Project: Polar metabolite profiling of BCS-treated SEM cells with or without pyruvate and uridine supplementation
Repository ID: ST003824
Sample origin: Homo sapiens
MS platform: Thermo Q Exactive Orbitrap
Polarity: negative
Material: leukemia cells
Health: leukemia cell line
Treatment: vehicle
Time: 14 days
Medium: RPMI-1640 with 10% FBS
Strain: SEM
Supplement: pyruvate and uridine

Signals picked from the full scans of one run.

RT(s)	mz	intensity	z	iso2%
501	161.009	1.6e6	1	-
502	190.036	1.6e7	1	1
502	174.041	4.5e6	1	-
502	96.970	4.4e6	-	-
502	98.967	1.7e6	-	-
504	391.032	4.4e6	1	3
504	390.048	2.0e6	1	-
504	409.043	1.4e6	1	5
513	139.984	1.8e6	-	-
522	195.051	2.6e6	1	-
522	91.022	2.4e6	-	-
523	165.040	2.5e7	1	1
523	339.074	5.3e6	1	2
525	94.980	3.4e6	-	-
525	255.992	1.4e6	1	5
526	365.054	2.5e6	1	-
526	168.012	6.2e6	1	4
528	130.051	2.8e6	1	-
529	88.040	1.7e6	-	-
529	142.999	1.3e6	1	-
531	383.047	1.9e6	1	-
532	101.024	1.7e6	-	-
534	191.020	1.8e7	1	-
534	367.052	9.3e6	1	5
534	375.038	5.3e6	1	3
534	374.041	1.5e6	-	-
534	349.059	1.3e6	-	-
535	393.048	2.1e6	1	6
535	87.009	5.7e6	-	-
535	189.004	2.2e6	-	-
535	365.036	1.5e6	1	-
538	359.043	2.6e7	1	-
538	175.015	1.4e7	-	-
538	358.046	7.5e6	-	-
538	406.009	3.3e6	1	-
538	175.039	2.6e6	-	-
538	253.002	1.5e6	-	-
540	124.007	1.2e7	-	-
540	300.039	6.2e6	-	-
540	174.017	6.1e6	-	-
541	175.019	6.9e7	-	-
541	175.017	2.9e7	-	-
541	394.965	1.6e7	1	6
541	174.963	1.1e7	-	-
541	71.014	4.0e6	-	-
541	306.985	1.6e6	-	-
541	229.976	1.3e6	-	-
543	87.009	1.8e7	-	-
544	177.029	3.9e7	-	-
544	174.959	2.9e6	-	-
547	352.060	1.2e7	-	-
547	71.014	3.4e6	-	-
548	115.003	8.2e7	1	-
548	178.032	3.8e6	-	-
548	86.000	2.3e6	-	-
548	375.003	1.9e6	1	4
548	131.035	1.5e6	-	-
550	394.965	1.1e7	-	-
550	175.025	3.3e9	1	-
550	351.057	8.9e7	-	-
550	127.004	7.5e6	-	-
550	113.024	5.6e6	-	-
550	331.072	5.3e6	-	-
550	85.029	1.9e6	-	-
551	353.062	3.0e6	-	-
553	145.062	2.8e6	-	-
553	838.140	1.5e6	-	-
553	142.999	1.5e6	-	-
554	175.017	2.3e7	-	-
554	112.988	2.0e6	-	-
557	175.090	2.6e6	-	-
557	175.044	2.0e6	-	-
558	373.039	5.4e6	-	-
560	175.041	1.6e6	-	-
565	135.030	6.0e6	-	-
565	406.008	3.4e6	1	5
565	175.039	2.4e6	-	-
565	229.976	1.7e6	1	10
565	182.009	1.4e6	-	-
569	367.052	8.5e6	1	3
569	385.062	3.6e6	1	3
569	393.048	1.7e6	1	4
573	375.038	3.2e6	1	5
577	146.046	7.4e7	1	1
577	128.035	1.0e7	1	-
577	214.048	1.9e6	1	-
577	152.060	1.5e6	-	-
578	277.943	2.1e6	1	12
582	174.041	1.3e7	1	1
585	96.969	4.7e6	-	-
585	138.020	2.5e6	-	-
587	244.059	2.6e6	1	-
587	182.059	4.0e6	1	-
587	132.030	3.1e6	1	-
587	137.041	1.5e6	-	-
594	503.054	2.5e7	1	8
594	304.061	8.6e6	1	4
594	506.058	4.1e6	1	7
594	307.065	1.3e6	1	4
597	87.009	4.3e6	-	-
